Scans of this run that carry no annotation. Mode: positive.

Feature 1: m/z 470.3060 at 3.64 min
abundant (> 20 %): 100.1128. less abundant (5–20 %): 83.0834	100.1221	139.0724	216.0582	227.1080	227.1799	345.1302	358.2711	453.3513. low abundance (≤ 5 %): 112.1065	112.1151	114.0630	177.1096	207.0610	215.1532	246.0655	374.1767	435.3513	452.2481	453.2630	454.3380.

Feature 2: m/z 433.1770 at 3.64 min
abundant (> 20 %): 100.1123	102.0624	112.1100	187.1044	197.1162	290.0665	290.1245	317.1127	317.1412	318.0788	334.0974	371.2708	375.1782	378.0800	387.2143	416.1211	433.1746. less abundant (5–20 %): 161.0560	176.0471	177.0612	279.1806	347.2527.

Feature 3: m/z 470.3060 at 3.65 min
abundant (> 20 %): 100.1128. less abundant (5–20 %): 101.1166	133.0854	216.0590	216.0696	244.2178	245.1954	358.2685	453.3520. low abundance (≤ 5 %): 83.0883	89.0631	128.0787	133.0972	190.0903	209.0971	239.1507	319.1448	340.2628	354.1088	358.2829	375.1609	409.1738.

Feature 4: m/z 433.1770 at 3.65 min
abundant (> 20 %): 117.0730	226.1554	249.1250	304.2767	328.1336	332.1629	354.1119	433.1808. less abundant (5–20 %): 112.1107	175.0754	176.1168	246.0884	256.1379	271.9357	312.0876	352.1271	387.1782	390.2139	393.0428	402.0189	412.1019	415.1661.

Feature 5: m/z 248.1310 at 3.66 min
abundant (> 20 %): 112.0402	149.0751	165.1059	166.0791	166.0871	167.0894. less abundant (5–20 %): 117.0702	122.0914	125.0787	128.0643	130.0624	138.1229	145.0370	148.0825	149.0234	151.1321	154.9828	157.0649	167.0810	190.0426	192.0985	204.1741.

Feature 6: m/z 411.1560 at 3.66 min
abundant (> 20 %): 81.0713	112.1129	144.0692	148.0924	178.9021	181.0570	201.0810	213.1690	237.1159	239.0138	272.1588	312.0577	354.0781	394.1537. less abundant (5–20 %): 174.0542	183.1514	184.0683	210.0740	212.1253	224.0893	367.1316	393.1478.

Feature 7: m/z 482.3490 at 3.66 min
abundant (> 20 %): 114.0913	227.1786	354.2321	354.2476	371.2723. less abundant (5–20 %): 112.1127	128.0702	143.0840	213.1330	215.0601	224.1317	228.1797	241.1549	244.2005	287.0503	339.1005	355.2391	355.2559	372.2627	418.1835	465.1716	465.1924.

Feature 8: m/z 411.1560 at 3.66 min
abundant (> 20 %): 100.1099	112.1118	116.0738	126.0591	169.1096	207.0151	227.1795	232.0302	267.1553	267.1734	269.1029	277.0484	294.0739	297.1002	325.1245	353.0948	363.6573	365.1556	379.2047	411.1558. less abundant (5–20 %): 281.1446	350.1617.

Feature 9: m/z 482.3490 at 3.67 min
abundant (> 20 %): 114.0949	227.1745	227.1841	244.2028	354.2450	371.2647. less abundant (5–20 %): 207.0701	213.1273	213.1349	223.1483	224.1274	226.1402	228.1759	244.2157	321.0944	353.6921	355.2359	355.2505	371.2827	372.2668	448.1916	465.1769.

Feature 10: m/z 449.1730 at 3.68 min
abundant (> 20 %): 87.0468	162.0915	175.0210	212.1202	214.0689	214.1186	217.1677	223.1086	258.0894	258.1040	294.1916	301.0994	305.1233	317.2134	367.1584	374.1212	375.1165	377.2050	389.1834	391.1082	391.1934	405.2063.

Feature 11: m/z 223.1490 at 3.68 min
abundant (> 20 %): 81.0338	95.0626	123.0924	124.1116	137.0259	160.0800	165.0147	165.0235. less abundant (5–20 %): 83.0885	89.0673	91.0573	96.0816	97.0674	110.1050	117.0693	119.0937	123.0793	138.0652	141.1050	147.0109	149.1034	206.0637.

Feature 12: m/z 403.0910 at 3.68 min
abundant (> 20 %): 149.0249	193.0812	193.0908	256.0977	257.1761	289.0613	316.1455	388.1793	388.1961. less abundant (5–20 %): 100.1126	147.0290	173.0956	216.0714	243.0445	261.1366	286.0944	289.1310	304.1199	321.1060	357.1288	362.0794	389.1816.

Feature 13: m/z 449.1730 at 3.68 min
abundant (> 20 %): 112.1124	214.0790	234.0267	237.0190	253.0762	377.2220	405.2147	413.7356	432.2679	449.1679. less abundant (5–20 %): 179.1568	220.0949	249.1358	258.0865	258.0990	259.0902	283.1816	351.1715	404.1363	405.1992	405.2317	431.1669.

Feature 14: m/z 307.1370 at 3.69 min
abundant (> 20 %): 154.0330	175.1194	175.1267	175.1351	203.1137	203.1218	225.0839	225.0931	290.1049. less abundant (5–20 %): 122.1019	148.0766	149.0314	151.1204	153.0355	153.0420	161.0592	166.1010	169.0677	205.1404	207.0810	210.1413	220.0500.

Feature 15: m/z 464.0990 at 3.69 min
abundant (> 20 %): 166.0577	204.9843	228.0952	249.0093. less abundant (5–20 %): 136.0464	141.1517	143.1264	160.9888	204.9750	205.9776	207.0748	212.0699	216.0663	272.1319	273.0234	312.0753	314.0715	325.1586	353.1388	371.1462	392.2426	446.2784.

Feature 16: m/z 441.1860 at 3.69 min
abundant (> 20 %): 105.0785	112.0853	147.1267	153.0785	207.0683	225.1073	259.0756	265.0909	271.1211	277.0873	277.0984	295.0907	295.1046	306.0757	310.1154	311.0432	366.0839	380.0327	423.1638	423.1903	423.2120	424.2062.

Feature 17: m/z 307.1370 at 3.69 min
abundant (> 20 %): 175.1247	203.1170. less abundant (5–20 %): 105.0376	112.1128	113.0583	121.0391	133.9841	146.0439	150.0073	153.0411	154.0315	175.1363	182.1109	185.0592	195.0422	203.1320	204.1224	225.0856	225.1729	226.1277	249.1720	290.1523.

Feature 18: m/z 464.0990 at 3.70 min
abundant (> 20 %): 160.9919	166.0537	166.0606	193.1611	204.9807	204.9901	213.0407	213.0502	228.0944	245.0739	249.0041	249.0204	253.0531	297.0786	304.1546	314.1077	337.0864	340.0860	357.0126	366.2008	384.2169	446.2678.

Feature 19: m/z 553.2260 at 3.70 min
abundant (> 20 %): 155.0939	207.0733	215.1039	233.0375	262.1565	275.1481	277.0603	282.1346	306.2052	403.1542	405.1800	456.1559	478.2198	492.2548	505.6743	509.2791	512.2374	519.0911	535.1763	535.2239	536.2094	537.1158.

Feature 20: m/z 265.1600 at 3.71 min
abundant (> 20 %): 109.0624	109.0701	112.1090	112.1161	121.0731	149.0260	154.0881	166.0846	199.0323	236.1580	236.1670. less abundant (5–20 %): 81.0736	83.0867	93.0682	95.0833	120.0820	165.0659	165.0737	166.0909	183.1104	183.1207	248.1631.

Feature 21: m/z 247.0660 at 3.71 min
abundant (> 20 %): 112.0409	152.0664	165.0697	167.0860. less abundant (5–20 %): 129.0661	129.0731	151.0558	152.0565	165.0812	165.1008	166.0767	166.0878	168.0878	211.0798. low abundance (≤ 5 %): 95.0873	115.0535	117.0715	128.0623	149.0253	166.1244	183.0855	185.0622.

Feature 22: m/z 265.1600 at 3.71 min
abundant (> 20 %): 93.0731	109.0635	112.0418	112.1119	132.0426	133.0478	149.0213	153.0719	165.0699	183.1092	199.0313	236.1664	248.1599	265.1567. less abundant (5–20 %): 121.0667	149.0285	154.0837	171.0750	177.0862	200.0338	203.1160	220.1156.

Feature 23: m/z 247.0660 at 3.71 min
abundant (> 20 %): 129.0703	152.0614	165.0702	166.0840	167.0860. less abundant (5–20 %): 112.0370	112.0447	128.0641	129.0790	159.0504	160.0407	165.1005	166.0716	168.0908	193.0659	211.0766. low abundance (≤ 5 %): 81.0693	91.0553	130.0743	157.0730	158.0754	166.1194.

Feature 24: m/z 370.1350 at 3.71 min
abundant (> 20 %): 112.1136	130.0511	149.0226	149.0309	210.1478. less abundant (5–20 %): 91.0587	113.1231	114.0912	130.0561	135.0447	189.0624	195.0462	207.0674	210.1633	226.1510	251.0926	254.1410	271.1215	272.1291	352.1768	352.2119	353.1534.

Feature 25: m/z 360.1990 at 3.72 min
abundant (> 20 %): 112.1121	157.0879. less abundant (5–20 %): 123.0824	138.0914	186.1182	187.0615	213.1072	213.1226	231.1269	242.1341	242.1442	278.1004. low abundance (≤ 5 %): 111.0831	113.1097	140.1023	168.0957	168.1037	168.1153	201.1263	260.1388	303.1387	342.1997.

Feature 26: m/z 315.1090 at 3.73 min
abundant (> 20 %): 112.1123	115.0904	169.0955	170.1113	170.1190	171.1237	186.0969	196.1189	199.0764	216.1222	216.1314	233.0953	297.2250. less abundant (5–20 %): 148.1099	185.0350	187.0893	193.1184	199.1076	200.0466	215.0872	234.1182	255.1058.

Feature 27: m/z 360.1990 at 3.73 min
abundant (> 20 %): 112.1134. less abundant (5–20 %): 139.0807	157.0890	168.1003	201.1285	213.1179	231.0872	303.1435	303.1552	317.1227	360.2032. low abundance (≤ 5 %): 113.1181	122.0635	140.1113	193.0998	242.1427	275.1064	278.1626	279.1159	342.2109	342.2532	343.1513.

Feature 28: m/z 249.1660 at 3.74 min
abundant (> 20 %): 69.0463	151.1238	167.1184. less abundant (5–20 %): 123.0949	140.0708	145.0737	149.0769	150.0932	161.0703	167.0819	168.1206	185.0657. low abundance (≤ 5 %): 81.0740	94.0667	122.0308	129.0715	132.0715	133.0253	136.0440	140.0423	146.0892	156.0852.

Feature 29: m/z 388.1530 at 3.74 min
abundant (> 20 %): 109.1057	112.1126	121.0017	123.1147	131.0921	135.0423	138.0231	145.1043	149.0594	149.0679	163.0725	166.1384	177.0904	177.0983	187.1497	261.1231	264.9891	269.1419	314.1303	329.1529	331.1423	370.1646.

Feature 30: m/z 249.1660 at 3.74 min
abundant (> 20 %): 69.0452	81.0741	151.1240	167.0807	167.1182	167.1282. less abundant (5–20 %): 81.0684	94.0710	98.0171	133.0291	149.0252	152.1286	168.1142. low abundance (≤ 5 %): 131.0689	149.0719	149.0961	150.0887	150.0968	150.1033	152.1100	168.0799	168.1025.

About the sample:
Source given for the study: cover crops
Preparation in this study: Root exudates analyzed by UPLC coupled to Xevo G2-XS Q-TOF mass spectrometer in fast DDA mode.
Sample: material: root exudate
Data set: CoverCrop RootExudates LCMS/MS DDA
Keywords: cover crops
